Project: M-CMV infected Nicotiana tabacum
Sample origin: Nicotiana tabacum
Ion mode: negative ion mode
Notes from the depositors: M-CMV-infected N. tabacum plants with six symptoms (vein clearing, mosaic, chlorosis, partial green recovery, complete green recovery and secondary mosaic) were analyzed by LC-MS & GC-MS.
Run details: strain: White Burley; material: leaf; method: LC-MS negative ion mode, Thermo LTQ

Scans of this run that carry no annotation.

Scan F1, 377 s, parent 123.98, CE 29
```
- 123.78 (999)
- 61.76 (510)
- 79.75 (388)
- 90.79 (211)
- 104.88 (100)
- 79.04 (82)
- 91.89 (70)
- 103.83 (65)
- 96.70 (61)
- 59.50 (56)
```

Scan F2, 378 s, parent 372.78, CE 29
```
- 310.97 (999)
- 328.93 (424)
- 358.25 (174)
- 331.50 (150)
- 185.04 (146)
- 350.72 (126)
- 341.38 (122)
- 359.78 (114)
- 355.32 (110)
- 327.25 (98)
- 347.08 (93)
- 245.10 (81)
- 257.16 (79)
- 328.13 (70)
```

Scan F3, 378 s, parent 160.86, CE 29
```
- 116.69 (999)
- 130.82 (420)
- 132.88 (347)
- 100.84 (240)
- 112.95 (203)
- 72.84 (193)
- 96.81 (162)
- 160.87 (145)
- 114.85 (137)
- 88.87 (131)
- 82.65 (107)
- 142.80 (102)
- 58.73 (77)
- 129.82 (54)
```

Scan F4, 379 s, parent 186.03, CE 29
```
- 166.98 (999)
- 147.00 (461)
- 168.00 (420)
- 165.88 (367)
- 148.00 (326)
- 125.02 (312)
- 124.00 (279)
- 92.78 (242)
- 90.85 (224)
- 91.71 (173)
- 115.91 (163)
- 140.87 (151)
- 148.99 (147)
- 145.69 (117)
```

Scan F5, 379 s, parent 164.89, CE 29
```
- 146.78 (999)
- 136.86 (821)
- 120.89 (791)
- 133.00 (473)
- 148.98 (426)
- 164.91 (385)
- 135.76 (323)
- 74.85 (267)
- 73.72 (265)
- 92.81 (257)
- 101.72 (250)
- 131.88 (188)
- 100.87 (187)
- 75.83 (137)
```

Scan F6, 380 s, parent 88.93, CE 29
```
- 88.85 (999)
- 58.89 (3)
```

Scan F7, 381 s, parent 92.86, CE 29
```
- 92.79 (999)
- 91.91 (124)
```

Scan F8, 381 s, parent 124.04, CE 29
```
- 79.57 (999)
- 61.74 (801)
- 123.80 (731)
- 104.85 (293)
- 90.88 (105)
- 59.80 (104)
- 96.83 (75)
- 103.85 (67)
- 91.85 (61)
- 105.79 (42)
- 93.06 (32)
```

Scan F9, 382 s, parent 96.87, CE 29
```
- 96.89 (999)
- 52.78 (37)
```

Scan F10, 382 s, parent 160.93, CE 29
```
- 116.76 (999)
- 130.89 (553)
- 132.75 (464)
- 100.79 (291)
- 112.84 (229)
- 72.78 (203)
- 88.76 (178)
- 160.90 (144)
- 142.91 (143)
- 96.82 (138)
- 114.69 (113)
- 58.81 (111)
- 129.86 (97)
- 82.85 (93)
```

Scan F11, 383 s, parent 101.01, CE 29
```
- 100.74 (999)
- 72.93 (8)
- 85.97 (1)
```

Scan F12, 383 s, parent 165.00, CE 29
```
- 136.97 (999)
- 146.90 (799)
- 148.87 (494)
- 120.83 (482)
- 135.95 (403)
- 164.92 (335)
- 101.80 (329)
- 132.92 (310)
- 74.89 (274)
- 92.89 (274)
- 73.83 (238)
- 132.00 (172)
- 146.24 (164)
- 75.85 (161)
```

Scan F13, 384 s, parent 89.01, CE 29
```
- 88.70 (999)
- 58.95 (1)
- 74.88 (1)
- 77.10 (1)
```

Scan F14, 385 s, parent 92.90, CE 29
```
- 92.73 (999)
- 61.89 (1)
```

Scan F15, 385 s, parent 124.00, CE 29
```
- 61.69 (999)
- 124.01 (731)
- 79.68 (671)
- 104.81 (293)
- 91.91 (141)
- 104.06 (140)
- 78.92 (126)
- 105.82 (115)
- 61.07 (53)
- 92.84 (40)
- 59.75 (37)
- 90.76 (37)
- 103.27 (30)
```

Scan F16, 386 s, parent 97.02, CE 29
```
- 96.71 (999)
- 52.69 (29)
```

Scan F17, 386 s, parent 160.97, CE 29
```
- 116.80 (999)
- 130.92 (584)
- 132.77 (554)
- 100.83 (349)
- 112.81 (215)
- 143.03 (199)
- 160.95 (198)
- 72.88 (197)
- 88.78 (147)
- 58.73 (107)
- 96.96 (102)
- 114.91 (93)
- 84.90 (79)
- 129.78 (73)
```

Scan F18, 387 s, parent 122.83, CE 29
```
- 122.94 (999)
- 77.71 (53)
- 105.05 (48)
- 103.90 (25)
- 59.91 (13)
- 90.86 (11)
- 93.90 (10)
- 61.93 (8)
- 92.94 (7)
```

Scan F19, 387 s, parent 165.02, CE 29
```
- 136.92 (999)
- 146.83 (877)
- 101.78 (776)
- 148.95 (625)
- 120.90 (490)
- 135.97 (410)
- 73.79 (349)
- 132.89 (298)
- 164.88 (294)
- 102.81 (248)
- 74.81 (235)
- 100.84 (204)
- 131.93 (182)
- 92.95 (149)
```

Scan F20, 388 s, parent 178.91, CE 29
```
- 160.80 (999)
- 142.87 (449)
- 118.76 (353)
- 88.67 (247)
- 134.86 (180)
- 130.97 (130)
- 86.72 (90)
- 112.69 (83)
- 148.94 (74)
- 134.16 (70)
- 159.00 (65)
- 100.85 (56)
- 116.85 (49)
- 178.90 (38)
```

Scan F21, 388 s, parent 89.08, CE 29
```
- 88.75 (999)
- 70.96 (2)
```

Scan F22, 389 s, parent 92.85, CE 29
```
- 92.75 (999)
- 73.80 (10)
- 90.87 (1)
```

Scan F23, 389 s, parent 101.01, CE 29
```
- 100.85 (999)
- 81.73 (16)
- 72.76 (13)
```

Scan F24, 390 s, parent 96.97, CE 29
```
- 96.68 (999)
- 52.67 (25)
```

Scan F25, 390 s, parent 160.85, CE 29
```
- 100.71 (999)
- 116.79 (937)
- 130.85 (745)
- 132.79 (616)
- 72.81 (318)
- 142.90 (250)
- 161.00 (227)
- 112.80 (220)
- 88.73 (160)
- 58.74 (149)
- 114.76 (145)
- 96.93 (114)
- 86.59 (100)
- 102.75 (86)
```

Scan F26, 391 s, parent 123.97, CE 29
```
- 61.82 (999)
- 79.64 (739)
- 123.89 (517)
- 104.91 (308)
- 61.19 (137)
- 103.82 (124)
- 78.99 (89)
- 91.74 (77)
- 92.88 (64)
- 59.88 (58)
- 105.87 (54)
```

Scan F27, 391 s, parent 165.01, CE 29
```
- 136.83 (999)
- 101.86 (930)
- 146.97 (872)
- 148.90 (596)
- 136.01 (435)
- 120.90 (417)
- 164.93 (339)
- 101.02 (294)
- 73.56 (260)
- 132.97 (259)
- 102.88 (244)
- 74.65 (177)
- 131.80 (133)
- 92.85 (131)
```

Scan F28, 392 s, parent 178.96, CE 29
```
- 160.89 (999)
- 142.96 (310)
- 88.66 (306)
- 118.91 (241)
- 134.74 (238)
- 130.98 (65)
- 86.68 (65)
- 112.90 (63)
- 148.88 (54)
- 179.01 (52)
- 116.95 (46)
- 106.50 (45)
- 133.80 (45)
- 158.99 (44)
```

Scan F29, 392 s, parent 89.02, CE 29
```
- 88.76 (999)
- 70.95 (3)
```

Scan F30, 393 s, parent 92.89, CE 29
```
- 92.83 (999)
- 73.88 (6)
```

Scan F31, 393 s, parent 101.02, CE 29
```
- 100.86 (999)
- 81.83 (16)
- 72.90 (8)
```

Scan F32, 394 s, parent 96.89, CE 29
```
- 96.78 (999)
- 52.65 (26)
```

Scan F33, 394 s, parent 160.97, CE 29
```
- 116.84 (999)
- 100.76 (957)
- 130.84 (658)
- 132.76 (586)
- 142.95 (263)
- 72.83 (215)
- 160.93 (210)
- 88.78 (188)
- 112.83 (180)
- 96.94 (134)
- 129.93 (122)
- 114.66 (107)
- 58.76 (96)
- 82.84 (91)
```

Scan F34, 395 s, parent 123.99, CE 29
```
- 61.68 (999)
- 123.87 (461)
- 79.83 (460)
- 104.93 (349)
- 79.19 (194)
- 103.86 (118)
- 91.82 (75)
- 92.87 (65)
- 105.81 (50)
- 59.86 (31)
```

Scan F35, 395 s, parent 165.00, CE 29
```
- 101.84 (999)
- 137.00 (671)
- 146.93 (531)
- 120.90 (395)
- 148.89 (386)
- 136.15 (386)
- 164.88 (333)
- 132.88 (275)
- 102.84 (233)
- 73.74 (177)
- 74.77 (170)
- 132.06 (144)
- 100.82 (143)
- 117.86 (97)
```

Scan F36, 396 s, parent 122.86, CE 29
```
- 122.88 (999)
- 104.93 (89)
- 103.83 (85)
- 77.83 (64)
- 93.13 (33)
- 94.02 (32)
- 58.82 (27)
- 59.89 (26)
- 120.80 (24)
```

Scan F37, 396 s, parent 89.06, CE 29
```
- 88.73 (999)
- 74.90 (4)
- 70.94 (1)
```

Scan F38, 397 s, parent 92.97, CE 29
```
- 92.75 (999)
- 72.01 (4)
- 72.92 (3)
- 89.98 (1)
```

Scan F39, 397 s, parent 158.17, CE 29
```
- 157.99 (999)
- 112.79 (18)
- 138.98 (16)
- 128.91 (8)
```

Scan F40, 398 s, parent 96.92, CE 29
```
- 96.63 (999)
- 52.70 (33)
```

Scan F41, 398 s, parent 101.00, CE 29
```
- 100.79 (999)
- 81.79 (16)
```

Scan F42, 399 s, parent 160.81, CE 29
```
- 116.77 (999)
- 130.77 (742)
- 132.71 (740)
- 100.96 (535)
- 160.97 (451)
- 72.71 (304)
- 142.86 (257)
- 100.23 (236)
- 114.87 (235)
- 88.69 (226)
- 112.85 (160)
- 58.76 (146)
- 96.82 (142)
- 98.86 (88)
```

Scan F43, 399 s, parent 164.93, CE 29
```
- 136.94 (999)
- 101.92 (958)
- 148.92 (659)
- 146.90 (590)
- 120.81 (488)
- 132.96 (377)
- 73.72 (334)
- 100.89 (288)
- 136.01 (264)
- 164.92 (256)
- 74.70 (250)
- 102.75 (191)
- 60.77 (129)
- 92.84 (125)
```

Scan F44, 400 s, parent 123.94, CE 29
```
- 61.76 (999)
- 79.79 (590)
- 123.98 (451)
- 79.18 (230)
- 104.88 (178)
- 91.65 (56)
- 103.97 (51)
- 92.79 (32)
```

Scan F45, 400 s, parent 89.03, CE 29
```
- 88.76 (999)
- 70.88 (2)
```

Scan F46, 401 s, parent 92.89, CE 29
```
- 92.82 (999)
- 60.62 (18)
- 72.97 (8)
```

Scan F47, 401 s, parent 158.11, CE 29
```
- 158.08 (999)
- 112.93 (15)
- 138.92 (13)
- 130.14 (7)
- 129.06 (7)
- 113.94 (5)
- 112.05 (5)
- 140.00 (5)
```

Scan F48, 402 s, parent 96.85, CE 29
```
- 96.80 (999)
- 52.72 (32)
```

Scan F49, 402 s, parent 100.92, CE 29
```
- 100.82 (999)
- 81.84 (22)
- 72.77 (12)
```

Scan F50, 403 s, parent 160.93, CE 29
```
- 116.93 (999)
- 100.85 (791)
- 130.85 (649)
- 132.84 (508)
- 72.85 (286)
- 142.99 (270)
- 160.90 (187)
- 88.86 (171)
- 112.82 (125)
- 86.82 (111)
- 114.84 (103)
- 96.76 (93)
- 58.72 (86)
- 102.84 (72)
```

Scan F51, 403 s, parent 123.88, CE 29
```
- 61.61 (999)
- 79.65 (744)
- 123.69 (422)
- 104.78 (208)
- 103.69 (40)
- 92.01 (37)
- 105.75 (36)
- 59.79 (32)
```

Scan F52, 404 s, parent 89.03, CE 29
```
- 88.77 (999)
- 71.05 (1)
```

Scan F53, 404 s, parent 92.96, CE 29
```
- 92.75 (999)
- 72.91 (8)
- 90.92 (1)
```

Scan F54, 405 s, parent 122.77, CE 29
```
- 122.91 (999)
- 77.92 (123)
- 104.77 (104)
- 103.80 (71)
- 59.84 (38)
- 90.70 (34)
- 94.91 (21)
- 58.89 (20)
- 80.89 (10)
- 92.91 (10)
```

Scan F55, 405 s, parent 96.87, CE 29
```
- 96.71 (999)
- 52.66 (37)
```

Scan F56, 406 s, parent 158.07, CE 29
```
- 157.94 (999)
- 112.73 (20)
- 139.03 (18)
- 128.93 (5)
- 140.01 (5)
```

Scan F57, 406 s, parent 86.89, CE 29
```
- 86.74 (999)
- 85.91 (146)
```

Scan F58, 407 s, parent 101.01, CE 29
```
- 100.75 (999)
- 81.84 (16)
- 82.90 (3)
```

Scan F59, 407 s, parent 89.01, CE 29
```
- 88.84 (999)
- 87.91 (91)
```

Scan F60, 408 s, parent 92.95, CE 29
```
- 92.92 (999)
- 60.51 (15)
- 73.07 (8)
```

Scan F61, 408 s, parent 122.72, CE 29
```
- 122.86 (999)
- 104.90 (68)
- 77.72 (53)
- 103.89 (46)
- 92.94 (31)
- 59.74 (29)
- 101.89 (20)
```

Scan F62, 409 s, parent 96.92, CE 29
```
- 96.61 (999)
- 52.67 (39)
```

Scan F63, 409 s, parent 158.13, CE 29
```
- 158.03 (999)
- 113.03 (27)
- 138.82 (22)
- 129.06 (6)
```

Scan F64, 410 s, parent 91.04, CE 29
```
- 90.86 (999)
- 88.79 (22)
- 58.95 (7)
```

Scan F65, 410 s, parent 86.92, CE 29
```
- 86.77 (999)
- 85.90 (155)
```

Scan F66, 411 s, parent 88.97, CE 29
```
- 88.82 (999)
- 88.00 (106)
```

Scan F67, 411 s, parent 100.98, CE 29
```
- 100.83 (999)
- 81.79 (20)
- 72.94 (10)
- 75.89 (1)
```

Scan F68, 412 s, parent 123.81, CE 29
```
- 61.61 (999)
- 79.58 (778)
- 123.78 (390)
- 104.85 (113)
- 103.87 (61)
- 105.89 (42)
```

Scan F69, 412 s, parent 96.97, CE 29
```
- 96.65 (999)
- 52.76 (33)
```

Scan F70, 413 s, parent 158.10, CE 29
```
- 158.09 (999)
- 112.94 (19)
- 138.86 (17)
- 128.89 (9)
- 115.03 (6)
```

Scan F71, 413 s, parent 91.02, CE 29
```
- 90.77 (999)
- 88.92 (21)
```

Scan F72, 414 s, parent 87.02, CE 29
```
- 86.80 (999)
- 85.91 (166)
```

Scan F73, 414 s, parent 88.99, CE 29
```
- 88.86 (999)
- 87.93 (96)
```

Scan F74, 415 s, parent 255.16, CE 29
```
- 255.18 (999)
- 237.21 (264)
- 232.95 (225)
- 211.06 (196)
- 238.44 (104)
- 224.97 (58)
- 89.03 (53)
- 242.32 (47)
- 215.11 (43)
- 227.81 (42)
- 241.07 (36)
- 246.67 (30)
- 193.01 (29)
- 226.92 (29)
```

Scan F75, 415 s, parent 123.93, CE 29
```
- 61.80 (999)
- 79.56 (854)
- 123.90 (316)
- 104.88 (153)
- 105.88 (39)
- 91.49 (39)
- 103.80 (31)
```

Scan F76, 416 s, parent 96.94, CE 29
```
- 96.67 (999)
- 52.68 (29)
```

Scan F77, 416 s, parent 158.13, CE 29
```
- 158.07 (999)
- 112.95 (21)
- 138.99 (11)
- 111.00 (7)
- 128.85 (7)
- 139.99 (6)
- 96.87 (5)
- 111.88 (5)
```

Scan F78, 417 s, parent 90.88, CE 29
```
- 90.79 (999)
- 88.79 (14)
```

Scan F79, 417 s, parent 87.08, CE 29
```
- 86.75 (999)
- 85.95 (111)
```

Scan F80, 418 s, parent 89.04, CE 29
```
- 88.71 (999)
- 74.89 (2)
```

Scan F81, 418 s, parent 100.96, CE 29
```
- 100.84 (999)
- 81.88 (23)
- 72.81 (10)
```

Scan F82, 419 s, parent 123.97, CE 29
```
- 61.75 (999)
- 79.73 (569)
- 123.95 (271)
- 104.95 (136)
- 78.87 (109)
- 103.90 (48)
- 91.77 (43)
```

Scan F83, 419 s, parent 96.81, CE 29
```
- 96.70 (999)
- 52.71 (33)
```

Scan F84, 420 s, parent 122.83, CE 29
```
- 122.82 (999)
- 104.87 (127)
- 103.83 (100)
- 77.62 (80)
- 59.80 (67)
- 94.80 (29)
```

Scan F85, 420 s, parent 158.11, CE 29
```
- 158.01 (999)
- 112.97 (20)
- 138.96 (17)
- 96.85 (7)
- 141.00 (6)
```

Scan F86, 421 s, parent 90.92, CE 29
```
- 90.89 (999)
- 88.85 (22)
```

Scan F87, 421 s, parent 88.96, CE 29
```
- 88.88 (999)
- 88.25 (340)
```

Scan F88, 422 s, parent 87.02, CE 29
```
- 86.67 (999)
- 85.86 (128)
```

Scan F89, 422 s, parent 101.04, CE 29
```
- 100.71 (999)
- 81.71 (17)
- 72.85 (13)
```

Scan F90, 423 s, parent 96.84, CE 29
```
- 96.69 (999)
- 52.66 (34)
```

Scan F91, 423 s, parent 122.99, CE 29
```
- 122.82 (999)
- 77.78 (80)
- 104.98 (73)
- 103.89 (53)
- 59.79 (42)
- 79.82 (36)
- 61.55 (30)
- 102.84 (21)
- 105.93 (18)
- 93.88 (17)
```
